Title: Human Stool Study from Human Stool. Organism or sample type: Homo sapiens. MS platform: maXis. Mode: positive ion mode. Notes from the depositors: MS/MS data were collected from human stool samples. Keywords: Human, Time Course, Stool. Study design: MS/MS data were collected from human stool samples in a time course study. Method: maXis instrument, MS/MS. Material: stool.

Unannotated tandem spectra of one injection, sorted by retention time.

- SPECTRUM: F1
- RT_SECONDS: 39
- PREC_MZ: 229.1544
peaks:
<61.9654, 12>
<105.0693, 12>
<114.0905, 12>
<116.0711, 34>
<123.0783, 12>
<137.9975, 12>
<140.0811, 12>
<145.9595, 12>
<157.0881, 13>
<158.9421, 13>
<163.9427, 22>
<168.9265, 19>
<169.0388, 12>
<178.8185, 13>
<182.0588, 21>
<184.9241, 20>
<185.9859, 13>
<187.0879, 15>
<188.0799, 12>
<188.1145, 12>
<198.0876, 21>
<200.0699, 100>
<201.0713, 13>
<201.1068, 15>
<215.0941, 92>
<216.0979, 14>
<217.1114, 14>
<221.0627, 16>

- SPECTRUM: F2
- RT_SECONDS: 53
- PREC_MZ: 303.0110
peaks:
<107.0613, 13>
<108.0697, 24>
<159.1131, 13>
<160.0886, 4>
<169.0643, 10>
<170.0676, 8>
<180.0993, 5>
<185.0820, 49>
<186.0899, 100>
<187.0931, 11>
<204.0316, 12>
<205.0371, 6>
<206.0290, 6>
<219.0419, 4>
<221.0588, 33>
<222.0606, 15>
<223.0546, 34>

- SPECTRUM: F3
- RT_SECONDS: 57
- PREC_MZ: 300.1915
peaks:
<105.0692, 5>
<107.0623, 9>
<108.0686, 22>
<116.0709, 5>
<123.1180, 6>
<129.0772, 5>
<136.0523, 5>
<159.1097, 4>
<168.0568, 4>
<169.0629, 5>
<185.0831, 53>
<185.1645, 5>
<186.0902, 100>
<187.0968, 11>
<188.1127, 6>
<199.1777, 5>
<204.0317, 13>
<206.0274, 5>
<219.0421, 4>
<220.0413, 4>
<221.0597, 56>
<222.0605, 8>
<223.0529, 11>
<283.1178, 4>

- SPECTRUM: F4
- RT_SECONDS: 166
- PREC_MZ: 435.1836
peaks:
<46.9873, 16>
<120.0803, 35>
<122.0670, 16>
<130.0469, 23>
<149.1393, 15>
<163.1342, 15>
<178.0936, 15>
<187.1076, 15>
<189.1437, 16>
<199.0766, 16>
<203.0649, 15>
<217.1176, 21>
<219.0751, 14>
<253.1170, 16>
<257.0918, 16>
<267.1514, 15>
<288.1399, 17>
<290.0697, 15>
<305.1517, 15>
<311.1823, 21>
<328.1823, 17>
<329.1774, 18>
<343.1398, 18>
<361.1479, 41>
<373.1856, 21>
<388.1716, 15>
<433.2561, 25>
<435.1841, 100>

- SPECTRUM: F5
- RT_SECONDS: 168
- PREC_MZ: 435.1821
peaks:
<110.0721, 17>
<120.0791, 35>
<129.8959, 17>
<132.1085, 17>
<168.9843, 16>
<173.0811, 17>
<175.1084, 19>
<183.0991, 17>
<184.0752, 19>
<187.0471, 26>
<187.1046, 28>
<187.1384, 20>
<189.1189, 17>
<191.1252, 18>
<199.1861, 16>
<215.1142, 18>
<217.1191, 28>
<242.7790, 19>
<259.1514, 18>
<279.0948, 22>
<287.1159, 22>
<290.1628, 17>
<303.1875, 17>
<322.1798, 18>
<335.3997, 20>
<361.1429, 27>
<432.1562, 20>
<435.1852, 100>

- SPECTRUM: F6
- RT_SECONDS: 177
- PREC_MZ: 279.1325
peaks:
<69.8808, 7>
<91.0564, 8>
<103.0560, 20>
<110.0899, 7>
<120.0817, 100>
<121.0845, 26>
<128.0785, 8>
<129.1056, 9>
<130.0476, 8>
<135.0707, 7>
<136.0937, 7>
<137.0833, 11>
<143.1178, 9>
<149.0225, 23>
<149.0759, 7>
<155.9711, 8>
<157.0689, 8>
<170.0944, 7>
<177.0530, 11>
<178.0438, 7>
<182.1239, 8>
<182.1453, 7>
<213.0753, 8>
<221.0178, 8>
<233.1207, 7>
<243.1227, 7>
<244.0796, 9>
<271.2504, 7>

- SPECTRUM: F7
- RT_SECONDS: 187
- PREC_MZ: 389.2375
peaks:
<120.0798, 15>
<125.0443, 12>
<128.1073, 19>
<129.1027, 14>
<130.0653, 16>
<136.0762, 63>
<143.1197, 15>
<147.0782, 18>
<155.1201, 18>
<157.1315, 19>
<165.0516, 14>
<169.1335, 15>
<173.1289, 100>
<183.1161, 19>
<185.1629, 13>
<187.1424, 14>
<202.0927, 12>
<209.0895, 15>
<217.1267, 23>
<243.8768, 14>
<249.1528, 14>
<257.1300, 18>
<279.1321, 26>
<305.0943, 12>
<307.7910, 13>
<327.1589, 15>
<347.1805, 13>
<387.1912, 18>

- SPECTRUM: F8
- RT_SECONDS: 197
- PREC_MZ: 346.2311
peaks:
<55.0315, 7>
<64.0892, 7>
<109.1058, 7>
<112.0873, 8>
<120.0809, 7>
<126.0911, 8>
<129.0999, 7>
<142.1229, 40>
<143.1183, 16>
<144.1196, 8>
<149.0638, 7>
<168.1104, 7>
<169.1365, 7>
<187.1429, 100>
<188.1486, 24>
<192.0414, 7>
<192.0956, 9>
<200.1093, 8>
<201.1222, 9>
<202.0916, 10>
<203.0870, 10>
<206.0728, 11>
<229.0816, 7>
<233.1588, 7>
<276.0910, 7>
<289.1327, 7>
<300.1429, 8>
<333.1176, 10>

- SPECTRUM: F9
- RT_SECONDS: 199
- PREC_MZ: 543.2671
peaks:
<110.0717, 26>
<155.0954, 6>
<167.0918, 6>
<195.0875, 13>
<215.1331, 5>
<219.1251, 5>
<227.0999, 5>
<229.1490, 6>
<237.1365, 13>
<279.1332, 100>
<280.1369, 15>
<302.0923, 6>
<306.1174, 5>
<324.1346, 11>
<325.1404, 5>
<336.2023, 22>
<338.2027, 4>
<341.1604, 5>
<373.1315, 10>
<393.2273, 5>
<394.2267, 5>
<439.1541, 22>
<440.1575, 6>
<482.2030, 7>
<510.1935, 11>
<522.2721, 8>
<538.2266, 4>
<541.3393, 6>

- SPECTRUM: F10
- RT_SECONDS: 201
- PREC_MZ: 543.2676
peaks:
<110.0724, 35>
<136.0760, 4>
<138.0662, 6>
<166.0601, 6>
<167.0921, 5>
<182.0801, 7>
<195.0885, 22>
<209.1419, 5>
<220.1091, 5>
<223.0842, 4>
<233.1254, 5>
<237.1349, 9>
<279.1339, 100>
<280.1367, 19>
<292.2082, 5>
<306.1180, 6>
<318.1872, 8>
<324.1317, 10>
<336.2020, 25>
<337.2059, 6>
<393.2296, 6>
<423.1997, 4>
<439.1566, 22>
<482.1996, 8>
<494.2746, 5>
<510.1944, 14>
<522.2621, 6>
<538.2135, 4>

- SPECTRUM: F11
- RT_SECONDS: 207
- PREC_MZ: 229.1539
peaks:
<100.9484, 7>
<105.0742, 7>
<106.0833, 9>
<109.0722, 8>
<110.0723, 7>
<124.0483, 7>
<127.0536, 14>
<128.0469, 16>
<130.0659, 9>
<143.0766, 7>
<144.0799, 8>
<145.0660, 11>
<153.0588, 12>
<154.0671, 61>
<155.0673, 58>
<170.0560, 9>
<172.9532, 9>
<179.0685, 12>
<181.0761, 100>
<181.1080, 18>
<182.0775, 32>
<186.1269, 8>
<188.9251, 12>
<195.9870, 7>
<199.0859, 56>
<200.0892, 24>
<211.0014, 8>
<227.0809, 8>

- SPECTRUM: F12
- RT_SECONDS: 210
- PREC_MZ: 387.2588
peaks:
<110.0748, 17>
<121.0908, 13>
<129.1030, 38>
<132.0837, 13>
<136.0726, 15>
<143.1186, 35>
<156.0744, 26>
<159.0935, 15>
<167.0804, 19>
<169.1340, 25>
<171.1136, 17>
<173.1251, 24>
<175.1182, 17>
<178.0539, 13>
<185.1625, 26>
<187.0969, 19>
<192.1106, 16>
<210.0498, 14>
<215.1395, 100>
<217.1015, 14>
<231.1704, 31>
<252.0968, 16>
<253.1299, 14>
<281.1248, 16>
<341.1107, 13>
<344.1839, 18>
<367.1218, 13>
<385.1733, 13>

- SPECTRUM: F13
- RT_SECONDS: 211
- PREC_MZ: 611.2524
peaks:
<116.0695, 12>
<123.0741, 12>
<131.0428, 12>
<137.0955, 12>
<151.0390, 12>
<158.0889, 13>
<159.0852, 15>
<200.1405, 14>
<215.1416, 12>
<217.0531, 13>
<229.1477, 16>
<278.0340, 12>
<278.1699, 14>
<280.1693, 15>
<294.1403, 12>
<351.1325, 14>
<369.1931, 12>
<380.1507, 17>
<382.1457, 14>
<407.6636, 13>
<409.1680, 14>
<417.1769, 18>
<428.1421, 12>
<526.6011, 12>
<538.2186, 14>
<546.1285, 12>
<609.2228, 16>
<611.2474, 100>

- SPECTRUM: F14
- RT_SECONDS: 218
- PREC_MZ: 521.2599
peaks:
<120.0820, 17>
<136.0789, 21>
<141.0573, 9>
<156.0112, 22>
<161.0925, 10>
<164.0743, 11>
<166.0829, 9>
<168.9954, 8>
<183.1081, 13>
<187.1088, 15>
<194.0875, 14>
<211.1090, 9>
<213.0871, 12>
<228.1343, 10>
<246.1273, 9>
<256.1344, 9>
<261.1228, 10>
<272.1006, 10>
<279.1320, 9>
<285.0217, 9>
<313.2072, 9>
<322.9642, 14>
<357.1895, 10>
<380.0909, 9>
<391.1710, 14>
<476.2365, 10>
<518.2631, 12>
<521.2565, 100>

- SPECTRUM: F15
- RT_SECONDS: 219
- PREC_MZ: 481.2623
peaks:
<110.0729, 5>
<115.0412, 5>
<120.0829, 7>
<123.0434, 4>
<136.0778, 11>
<137.0602, 5>
<156.0121, 6>
<158.0941, 4>
<173.1287, 5>
<185.0957, 4>
<185.1714, 4>
<187.1133, 5>
<193.0959, 5>
<200.1428, 5>
<231.1068, 5>
<245.1801, 4>
<263.1357, 4>
<265.0933, 4>
<285.0199, 4>
<286.0303, 4>
<324.9717, 4>
<328.2093, 4>
<340.9833, 4>
<358.1404, 4>
<360.9875, 5>
<439.1698, 5>
<479.2126, 6>
<481.2614, 100>

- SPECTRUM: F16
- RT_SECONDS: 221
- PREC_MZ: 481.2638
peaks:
<104.0544, 31>
<110.0722, 33>
<120.0814, 43>
<136.0764, 22>
<155.0793, 27>
<156.0096, 35>
<157.1326, 24>
<185.1616, 23>
<187.1082, 46>
<193.0517, 20>
<213.0850, 22>
<217.1076, 20>
<223.1133, 28>
<229.1625, 32>
<233.1604, 30>
<247.1501, 26>
<251.1022, 28>
<273.0621, 24>
<324.1323, 23>
<336.1224, 27>
<348.1711, 27>
<350.1356, 28>
<450.2318, 24>
<464.2108, 25>
<478.1942, 25>
<479.1751, 46>
<479.2040, 31>
<481.2621, 100>

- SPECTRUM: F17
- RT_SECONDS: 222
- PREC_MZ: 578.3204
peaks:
<110.0718, 5>
<136.0797, 5>
<137.0818, 5>
<156.0110, 6>
<173.1302, 5>
<183.1138, 24>
<197.1323, 5>
<201.1235, 6>
<235.1095, 5>
<279.1342, 100>
<280.1393, 19>
<282.1828, 11>
<283.1856, 7>
<378.2031, 11>

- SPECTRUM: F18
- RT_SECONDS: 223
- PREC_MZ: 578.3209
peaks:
<159.0759, 4>
<173.1299, 14>
<182.0839, 8>
<183.1144, 22>
<197.1289, 5>
<201.1229, 7>
<215.1364, 4>
<229.1502, 4>
<237.1672, 5>
<278.9804, 6>
<279.1349, 100>
<280.1379, 19>
<281.1367, 6>
<282.1800, 7>
<285.0283, 6>
<378.1992, 9>

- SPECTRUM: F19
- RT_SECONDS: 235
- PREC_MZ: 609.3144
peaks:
<120.0815, 3>
<143.1184, 2>
<146.1072, 2>
<171.1137, 5>
<177.1061, 2>
<199.1816, 3>
<212.1075, 3>
<229.1163, 4>
<229.1567, 3>
<230.1208, 3>
<256.1292, 3>
<275.0345, 2>
<279.1366, 4>
<280.1388, 3>
<290.1569, 2>
<298.1409, 3>
<307.0045, 3>
<325.1742, 3>
<351.2093, 2>
<357.6571, 2>
<368.1497, 2>
<415.2458, 2>
<466.2409, 3>
<466.6874, 2>
<488.0361, 3>
<607.0240, 3>
<607.2335, 3>
<609.3132, 100>

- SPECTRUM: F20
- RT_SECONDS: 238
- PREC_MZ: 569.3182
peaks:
<110.0805, 3>
<125.0600, 3>
<126.0519, 4>
<129.1013, 5>
<136.0760, 3>
<155.0778, 4>
<166.0862, 3>
<177.1003, 6>
<185.1675, 5>
<187.1110, 3>
<187.1301, 3>
<213.1590, 4>
<227.0960, 3>
<229.1591, 7>
<233.1230, 3>
<234.1073, 3>
<235.1060, 3>
<240.1362, 4>
<245.1167, 7>
<280.1686, 3>
<288.1118, 3>
<345.1559, 3>
<349.2152, 3>
<535.3112, 4>
<540.6964, 3>
<565.1591, 3>
<567.2358, 3>
<569.3179, 100>

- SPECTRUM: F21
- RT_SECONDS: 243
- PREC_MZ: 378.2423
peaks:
<103.0561, 17>
<120.0825, 100>
<132.1045, 9>
<143.1185, 9>
<158.1028, 11>
<159.0919, 11>
<166.0880, 13>
<167.0940, 9>
<169.1358, 8>
<174.0572, 8>
<176.1108, 20>
<185.1667, 53>
<186.1680, 11>
<187.1458, 12>
<193.0779, 8>
<213.1577, 11>
<216.1048, 11>
<217.1410, 11>
<228.1390, 8>
<229.1564, 14>
<233.1506, 13>
<263.1361, 9>
<265.1526, 12>
<279.1133, 9>
<279.1723, 10>
<295.1953, 8>
<360.1581, 9>
<369.0702, 8>

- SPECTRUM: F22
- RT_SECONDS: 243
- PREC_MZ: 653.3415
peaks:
<116.0744, 1>
<137.0725, 1>
<145.0666, 2>
<173.1275, 1>
<185.0943, 1>
<205.0945, 2>
<208.1059, 2>
<235.1493, 2>
<239.1501, 2>
<244.1713, 2>
<245.1320, 1>
<249.1632, 2>
<272.1713, 1>
<301.1488, 2>
<306.1678, 1>
<321.1308, 2>
<326.1712, 2>
<328.1322, 2>
<347.2650, 1>
<369.1695, 2>
<385.1855, 1>
<425.1444, 1>
<440.2399, 1>
<457.2678, 2>
<529.2637, 1>
<562.3948, 1>
<607.1476, 1>
<653.3420, 100>

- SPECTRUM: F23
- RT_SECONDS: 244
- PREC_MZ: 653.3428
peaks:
<123.0642, 2>
<136.0774, 5>
<149.0948, 2>
<156.0774, 3>
<167.1181, 2>
<187.1107, 2>
<193.0945, 2>
<234.9604, 2>
<259.1083, 2>
<284.1216, 2>
<286.1321, 3>
<291.1165, 2>
<400.1449, 2>
<423.4453, 2>
<454.8695, 2>
<461.1612, 2>
<494.5845, 2>
<502.6538, 2>
<567.8054, 2>
<570.1464, 2>
<577.3228, 2>
<580.3309, 2>
<593.3416, 2>
<601.2699, 3>
<617.9710, 2>
<638.3163, 2>
<651.3287, 2>
<653.3414, 100>

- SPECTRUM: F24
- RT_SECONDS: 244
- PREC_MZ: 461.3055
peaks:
<111.0779, 13>
<120.0824, 15>
<136.0760, 14>
<141.1049, 16>
<143.1196, 15>
<155.0829, 16>
<171.1581, 16>
<180.1065, 16>
<187.1100, 22>
<201.1228, 14>
<202.1295, 15>
<215.1420, 24>
<225.1200, 15>
<263.1429, 44>
<266.1083, 15>
<275.1472, 14>
<300.1597, 18>
<332.2270, 38>
<346.2432, 14>
<397.2932, 30>
<401.1613, 13>
<415.2995, 36>
<416.2953, 32>
<443.2892, 14>
<444.3214, 14>
<446.3311, 25>
<459.2419, 13>
<461.3062, 100>

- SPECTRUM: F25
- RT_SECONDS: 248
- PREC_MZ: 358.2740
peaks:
<112.0902, 17>
<121.0682, 19>
<129.0744, 11>
<132.1010, 22>
<133.0933, 13>
<137.0684, 12>
<164.1612, 11>
<165.1023, 12>
<166.0871, 14>
<174.0928, 10>
<180.0616, 15>
<187.0715, 18>
<188.0842, 12>
<196.0773, 12>
<199.1825, 100>
<201.0981, 11>
<227.1754, 12>
<232.1298, 11>
<237.0972, 11>
<245.1878, 62>
<246.1949, 28>
<261.2489, 11>
<276.1742, 12>
<297.1300, 16>
<322.0630, 10>
<339.1608, 11>
<356.1483, 12>
<356.1844, 13>

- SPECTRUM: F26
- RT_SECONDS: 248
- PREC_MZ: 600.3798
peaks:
<120.0832, 24>
<129.1046, 42>
<143.1211, 70>
<144.1205, 32>
<157.0999, 28>
<171.1151, 100>
<173.1272, 31>
<187.1099, 33>
<199.1823, 57>
<225.1222, 22>
<229.1213, 27>
<229.1535, 31>
<242.1516, 78>
<243.1579, 42>
<263.1116, 34>
<264.1167, 29>
<272.1195, 25>
<299.1828, 25>
<300.1783, 21>
<313.2301, 29>
<314.1708, 22>
<328.2064, 20>
<341.2189, 22>
<345.1873, 28>
<367.2747, 20>
<384.2625, 25>
<398.1562, 23>
<551.6532, 22>

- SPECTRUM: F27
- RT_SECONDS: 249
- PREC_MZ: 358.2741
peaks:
<63.9597, 19>
<91.0596, 15>
<132.1064, 24>
<142.1098, 19>
<143.0819, 21>
<144.0878, 16>
<146.0766, 16>
<149.0624, 26>
<149.0967, 16>
<157.0642, 17>
<161.0647, 21>
<163.0740, 22>
<174.0708, 16>
<177.0257, 16>
<179.0387, 16>
<196.0756, 17>
<198.0624, 20>
<199.1833, 100>
<214.0874, 16>
<223.0500, 16>
<225.1611, 16>
<231.0438, 18>
<239.1076, 20>
<245.1885, 57>
<277.1495, 21>
<284.1088, 17>
<335.2077, 16>
<356.1115, 21>

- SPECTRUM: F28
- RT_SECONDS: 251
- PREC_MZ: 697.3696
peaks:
<99.0460, 1>
<137.0621, 2>
<156.0727, 2>
<228.1463, 2>
<229.1542, 2>
<269.1293, 1>
<279.0821, 1>
<319.1693, 1>
<321.1340, 2>
<343.1184, 2>
<350.2056, 2>
<369.2162, 1>
<389.2740, 1>
<399.1471, 2>
<400.2234, 1>
<401.1719, 2>
<411.2437, 2>
<466.2003, 2>
<500.0387, 1>
<502.1870, 2>
<525.7040, 1>
<551.6296, 1>
<584.2316, 1>
<598.2432, 1>
<655.7256, 1>
<695.2062, 2>
<695.3485, 2>
<697.3702, 100>

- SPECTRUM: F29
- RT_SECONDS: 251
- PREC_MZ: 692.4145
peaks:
<99.0437, 30>
<121.0887, 26>
<133.0879, 100>
<155.0729, 58>
<173.0856, 30>
<175.0988, 27>
<177.1128, 60>
<187.1105, 17>
<187.1521, 24>
<189.0934, 17>
<215.1327, 23>
<217.1131, 20>
<221.1375, 19>
<229.1549, 22>
<243.1290, 36>
<277.1594, 16>
<287.1490, 22>
<294.1537, 17>
<298.1817, 21>
<375.1974, 20>
<390.6714, 17>
<393.2045, 23>
<413.1688, 17>
<458.5576, 19>
<494.2805, 16>
<543.2969, 20>
<675.3901, 48>
<689.2526, 19>

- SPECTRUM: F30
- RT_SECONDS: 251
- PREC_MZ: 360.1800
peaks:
<99.0460, 31>
<120.0850, 39>
<148.0387, 18>
<150.0577, 20>
<153.1140, 20>
<163.0322, 27>
<171.1017, 21>
<181.0411, 33>
<182.9967, 20>
<190.0866, 26>
<199.1824, 100>
<200.1843, 20>
<201.1094, 20>
<204.0828, 19>
<219.1191, 28>
<227.1096, 20>
<243.1293, 21>
<245.1900, 31>
<248.1093, 28>
<260.1126, 23>
<267.0704, 19>
<280.1191, 24>
<285.1282, 19>
<305.1610, 21>
<317.1624, 20>
<344.1575, 25>
<358.2131, 26>
<358.2451, 23>

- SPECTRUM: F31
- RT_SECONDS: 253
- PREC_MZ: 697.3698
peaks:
<131.1194, 6>
<147.1203, 5>
<159.0996, 5>
<169.0642, 4>
<186.0941, 6>
<189.1216, 5>
<197.1314, 6>
<199.1102, 5>
<313.0992, 6>
<348.2039, 4>
<351.7477, 4>
<360.2061, 9>
<373.2378, 6>
<378.2429, 5>
<385.2686, 5>
<395.2386, 6>
<401.1630, 6>
<436.0970, 4>
<446.1962, 5>
<451.5489, 6>
<457.2520, 17>
<457.3148, 4>
<458.2617, 5>
<490.1679, 5>
<492.1443, 5>
<525.1622, 5>
<655.2562, 5>
<697.3735, 100>

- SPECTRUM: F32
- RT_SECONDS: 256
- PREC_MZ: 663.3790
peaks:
<143.1188, 26>
<171.1149, 19>
<180.1004, 7>
<181.1007, 7>
<182.0833, 8>
<187.1457, 15>
<215.1403, 28>
<254.1498, 6>
<256.2011, 6>
<257.1176, 7>
<264.1513, 9>
<279.1365, 100>
<280.1432, 27>
<284.2004, 32>
<300.1652, 6>
<303.1641, 7>
<336.1629, 7>
<350.1586, 8>
<357.2564, 7>
<358.2593, 7>
<367.2372, 9>
<380.1874, 20>
<381.1893, 6>
<385.2477, 24>
<386.2517, 8>
<401.2043, 6>
<419.1290, 6>
<504.2563, 6>

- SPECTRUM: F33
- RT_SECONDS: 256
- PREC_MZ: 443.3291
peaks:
<120.0844, 22>
<124.0765, 17>
<129.1057, 16>
<136.0777, 100>
<137.0226, 15>
<137.0794, 19>
<138.0889, 17>
<143.1179, 14>
<159.0953, 40>
<165.0752, 18>
<170.0605, 18>
<172.0756, 16>
<173.1291, 18>
<180.1046, 14>
<185.1674, 53>
<213.1618, 15>
<249.1534, 17>
<262.1127, 23>
<285.1183, 16>
<297.1547, 15>
<304.1567, 18>
<320.1610, 18>
<329.1558, 24>
<337.1212, 14>
<348.2705, 15>
<376.2468, 15>
<381.1439, 16>
<441.2030, 19>

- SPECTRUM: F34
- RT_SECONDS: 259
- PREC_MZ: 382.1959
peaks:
<99.0444, 12>
<120.0822, 100>
<135.0930, 17>
<136.0780, 20>
<143.1228, 12>
<149.0645, 13>
<159.0800, 13>
<164.0742, 17>
<171.1206, 12>
<201.0340, 13>
<202.0935, 13>
<202.1177, 15>
<232.0611, 19>
<237.1295, 13>
<249.1677, 12>
<257.0228, 12>
<257.0802, 14>
<265.0903, 13>
<270.1140, 14>
<277.0982, 19>
<295.1990, 25>
<303.1478, 14>
<321.1445, 16>
<330.1514, 14>
<331.2218, 23>
<334.1363, 12>
<365.1535, 14>
<382.1942, 31>

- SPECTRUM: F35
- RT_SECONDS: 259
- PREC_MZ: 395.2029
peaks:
<120.0829, 10>
<212.1081, 15>
<213.1154, 5>
<226.1256, 13>
<227.1294, 6>
<271.1241, 100>
<272.1296, 30>
<273.1346, 5>
<395.1983, 8>

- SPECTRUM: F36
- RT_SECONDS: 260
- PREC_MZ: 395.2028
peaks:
<96.0818, 4>
<120.0840, 9>
<124.0782, 6>
<198.0937, 4>
<212.1099, 11>
<226.1249, 16>
<227.1296, 5>
<256.0995, 5>
<271.1245, 100>
<272.1311, 35>
<273.1324, 5>
<305.1901, 6>
<395.1991, 5>

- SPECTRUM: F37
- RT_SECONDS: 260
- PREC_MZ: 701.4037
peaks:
<95.0481, 3>
<140.9906, 3>
<159.0937, 3>
<161.0611, 3>
<182.0807, 4>
<227.1727, 4>
<233.1524, 3>
<235.1081, 3>
<244.1791, 4>
<250.1541, 3>
<279.1430, 3>
<290.6809, 3>
<311.0130, 3>
<321.1332, 4>
<338.1561, 4>
<346.2382, 4>
<375.0576, 3>
<433.1396, 4>
<451.2527, 3>
<459.6754, 3>
<486.7193, 3>
<498.3119, 3>
<500.2679, 3>
<543.7006, 3>
<569.3560, 3>
<590.1973, 3>
<621.1531, 3>
<701.4048, 100>

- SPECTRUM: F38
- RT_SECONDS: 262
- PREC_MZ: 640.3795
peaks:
<102.0921, 17>
<120.0843, 19>
<121.0883, 23>
<129.1039, 42>
<147.0799, 22>
<171.1122, 32>
<182.0866, 35>
<195.1255, 23>
<217.1192, 17>
<229.1590, 100>
<230.1338, 22>
<230.1586, 30>
<231.1701, 21>
<244.1340, 69>
<255.1460, 16>
<268.1649, 20>
<284.1319, 22>
<284.1984, 35>
<298.1021, 18>
<314.2075, 18>
<341.2187, 28>
<355.1653, 24>
<412.2054, 16>
<420.2122, 21>
<495.1313, 19>
<638.2430, 40>
<638.2797, 19>
<638.3249, 17>

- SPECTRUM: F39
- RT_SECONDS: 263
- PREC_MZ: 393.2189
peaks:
<111.0473, 16>
<120.0838, 33>
<145.0636, 15>
<156.0775, 13>
<157.0987, 17>
<180.1046, 32>
<181.0995, 19>
<184.1088, 17>
<188.0693, 14>
<189.0988, 17>
<212.1101, 18>
<226.1248, 14>
<233.1266, 14>
<238.1263, 16>
<240.1058, 14>
<260.1076, 18>
<261.1321, 30>
<271.1261, 100>
<272.1322, 47>
<303.1435, 14>
<303.1760, 13>
<305.1668, 19>
<329.1824, 21>
<331.1830, 18>
<347.1653, 18>
<349.1848, 13>
<367.1814, 13>
<372.6714, 14>

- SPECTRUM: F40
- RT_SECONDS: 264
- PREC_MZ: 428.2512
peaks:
<116.0723, 47>
<120.0855, 28>
<128.0749, 54>
<135.0865, 29>
<145.1067, 30>
<147.0486, 34>
<148.0503, 26>
<157.1344, 51>
<185.1338, 33>
<187.0786, 45>
<191.1041, 23>
<199.1830, 34>
<210.1174, 38>
<211.0928, 23>
<253.1279, 23>
<254.1296, 24>
<260.1798, 26>
<271.1577, 30>
<292.1167, 27>
<302.1163, 28>
<304.1182, 23>
<364.2404, 34>
<382.1710, 29>
<410.2384, 64>
<411.2466, 32>
<412.2566, 33>
<426.2286, 23>
<428.2522, 100>

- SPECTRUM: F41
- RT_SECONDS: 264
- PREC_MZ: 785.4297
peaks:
<111.0462, 4>
<121.0923, 3>
<141.0640, 2>
<187.1088, 2>
<200.1390, 2>
<215.1121, 2>
<226.1583, 2>
<261.1345, 3>
<271.1249, 2>
<299.1754, 5>
<301.1539, 3>
<301.1598, 2>
<313.1535, 3>
<339.1479, 3>
<385.1495, 3>
<392.1679, 2>
<397.1594, 2>
<428.2889, 2>
<463.2501, 2>
<464.1661, 3>
<490.2455, 2>
<495.1232, 2>
<502.2624, 2>
<524.8412, 2>
<527.2211, 2>
<587.0730, 3>
<782.4950, 2>
<785.4276, 100>

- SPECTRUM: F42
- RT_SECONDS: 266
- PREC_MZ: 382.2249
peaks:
<103.0586, 31>
<105.0745, 41>
<110.0756, 31>
<120.0837, 100>
<121.0647, 27>
<124.0817, 38>
<142.0647, 37>
<148.0745, 30>
<152.0714, 27>
<155.0741, 27>
<157.1086, 30>
<166.0893, 30>
<168.1070, 31>
<177.1149, 28>
<182.0957, 35>
<183.0825, 34>
<185.1024, 30>
<188.0818, 30>
<196.0937, 51>
<206.1141, 27>
<211.1111, 28>
<233.0734, 57>
<240.1238, 40>
<263.0826, 35>
<311.1543, 36>
<326.1808, 28>
<331.2217, 30>
<359.2155, 30>

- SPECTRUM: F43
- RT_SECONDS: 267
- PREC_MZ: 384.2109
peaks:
<119.0935, 42>
<120.0831, 89>
<124.0751, 38>
<132.1169, 28>
<133.0857, 69>
<147.0475, 43>
<161.0621, 54>
<170.0644, 28>
<177.0549, 38>
<191.1210, 36>
<193.0736, 28>
<198.8620, 28>
<208.1001, 43>
<211.0749, 31>
<225.0667, 36>
<225.1227, 42>
<227.1057, 29>
<228.1670, 31>
<229.0828, 43>
<243.1234, 29>
<246.0888, 30>
<253.0860, 31>
<258.1676, 32>
<260.1364, 47>
<309.1589, 32>
<331.2246, 33>
<382.1826, 36>
<384.2125, 100>

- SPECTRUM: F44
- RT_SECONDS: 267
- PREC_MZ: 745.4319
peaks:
<106.0547, 6>
<149.0639, 6>
<155.0718, 7>
<168.1018, 5>
<201.1272, 6>
<209.1445, 6>
<212.1187, 6>
<229.1583, 10>
<233.0470, 5>
<243.1467, 6>
<263.1424, 6>
<291.1751, 6>
<347.1685, 6>
<370.2357, 5>
<371.2125, 10>
<373.1703, 8>
<399.1691, 5>
<407.1676, 7>
<414.2070, 5>
<425.1623, 6>
<431.2230, 7>
<436.1125, 5>
<447.6785, 5>
<476.6566, 5>
<503.7289, 7>
<626.5503, 6>
<742.3676, 10>
<745.4350, 100>

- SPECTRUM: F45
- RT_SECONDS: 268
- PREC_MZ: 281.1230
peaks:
<86.0572, 16>
<93.0725, 16>
<103.0586, 55>
<105.0745, 13>
<107.0541, 20>
<120.0844, 100>
<121.0859, 18>
<131.0513, 14>
<133.0658, 14>
<134.0661, 14>
<149.0264, 16>
<159.0822, 14>
<161.0608, 47>
<162.0704, 20>
<164.0784, 14>
<168.0837, 16>
<187.0793, 15>
<189.1121, 15>
<192.0816, 16>
<193.9371, 21>
<205.0882, 14>
<206.0657, 14>
<219.1239, 14>
<224.0861, 19>
<228.0551, 14>
<235.1240, 14>
<240.0941, 16>
<258.1342, 14>

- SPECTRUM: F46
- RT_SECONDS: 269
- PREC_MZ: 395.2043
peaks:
<120.0830, 41>
<121.0885, 8>
<124.0763, 11>
<130.0687, 8>
<141.1078, 9>
<150.1174, 7>
<177.0462, 9>
<196.1048, 7>
<198.0904, 9>
<199.1313, 7>
<201.0969, 8>
<207.0685, 7>
<212.1090, 14>
<213.1093, 8>
<226.1279, 31>
<237.1652, 9>
<254.1104, 8>
<254.1900, 12>
<271.1242, 100>
<272.1312, 50>
<272.1709, 14>
<273.1329, 12>
<283.1227, 12>
<311.1686, 7>
<353.1797, 7>
<393.1914, 8>
<395.2018, 7>
<395.2070, 7>

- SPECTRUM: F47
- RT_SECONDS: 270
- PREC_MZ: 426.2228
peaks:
<99.0468, 11>
<111.0475, 13>
<120.0839, 26>
<130.0697, 14>
<136.0813, 13>
<161.0977, 17>
<162.0933, 12>
<177.0584, 13>
<180.1066, 11>
<181.1085, 12>
<188.0753, 12>
<193.0863, 12>
<205.1023, 10>
<210.1169, 11>
<212.1055, 13>
<232.0755, 12>
<270.0891, 12>
<278.0995, 12>
<282.1297, 23>
<303.1780, 13>
<331.1745, 11>
<334.1122, 11>
<334.1486, 10>
<335.1226, 12>
<393.2192, 11>
<423.7019, 13>
<424.2154, 14>
<426.2246, 100>

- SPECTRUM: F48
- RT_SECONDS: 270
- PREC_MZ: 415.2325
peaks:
<110.0737, 23>
<120.0868, 23>
<127.0900, 33>
<130.0685, 16>
<132.0845, 35>
<133.0707, 16>
<133.0864, 19>
<136.0798, 21>
<143.1216, 56>
<144.0823, 23>
<159.0940, 100>
<170.0650, 48>
<180.1039, 18>
<182.0949, 17>
<193.1029, 21>
<205.1028, 17>
<227.1566, 21>
<240.1680, 16>
<255.1492, 17>
<258.1640, 23>
<272.1801, 20>
<287.1455, 20>
<294.1600, 18>
<301.1613, 18>
<305.1613, 20>
<349.1908, 17>
<375.2016, 21>
<391.2141, 17>

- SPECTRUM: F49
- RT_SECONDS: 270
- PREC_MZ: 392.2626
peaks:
<110.0769, 14>
<120.0840, 100>
<132.0828, 17>
<133.0645, 10>
<136.0764, 19>
<143.1187, 12>
<166.0889, 27>
<170.0594, 18>
<172.0821, 11>
<177.1181, 14>
<180.1091, 9>
<190.0882, 9>
<198.0942, 9>
<199.1858, 40>
<210.1749, 10>
<211.1228, 12>
<226.1294, 17>
<227.1765, 10>
<228.0040, 10>
<233.1703, 35>
<233.2028, 12>
<256.0963, 12>
<271.1238, 53>
<272.1378, 11>
<279.1743, 28>
<362.1755, 12>
<390.1462, 11>
<390.1796, 18>

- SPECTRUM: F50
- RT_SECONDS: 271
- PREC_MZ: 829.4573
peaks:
<198.8901, 4>
<215.1426, 6>
<226.1768, 4>
<226.2545, 5>
<271.1322, 5>
<298.1549, 4>
<298.2098, 5>
<303.0779, 5>
<316.0933, 5>
<331.1057, 4>
<331.1721, 5>
<342.0726, 5>
<361.0982, 5>
<370.1916, 5>
<372.2120, 5>
<392.1532, 5>
<425.1365, 4>
<444.7353, 4>
<445.1916, 6>
<457.1853, 4>
<526.7205, 5>
<625.2426, 5>
<676.2495, 5>
<693.2007, 4>
<775.0714, 5>
<791.3148, 5>
<827.4871, 5>
<829.4547, 100>

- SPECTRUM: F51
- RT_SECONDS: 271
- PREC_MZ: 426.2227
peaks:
<105.0746, 19>
<109.0589, 21>
<110.0682, 18>
<116.0760, 25>
<120.0855, 45>
<121.0883, 21>
<126.0938, 21>
<128.0713, 22>
<130.0665, 20>
<157.1367, 22>
<168.1132, 25>
<180.1077, 44>
<188.0745, 32>
<189.0761, 24>
<190.0893, 22>
<191.1199, 18>
<201.1223, 21>
<210.1185, 28>
<228.0762, 25>
<287.1554, 23>
<296.0959, 22>
<299.0997, 32>
<299.1213, 27>
<340.1248, 21>
<382.2189, 22>
<391.1844, 19>
<424.1518, 24>
<426.2163, 100>
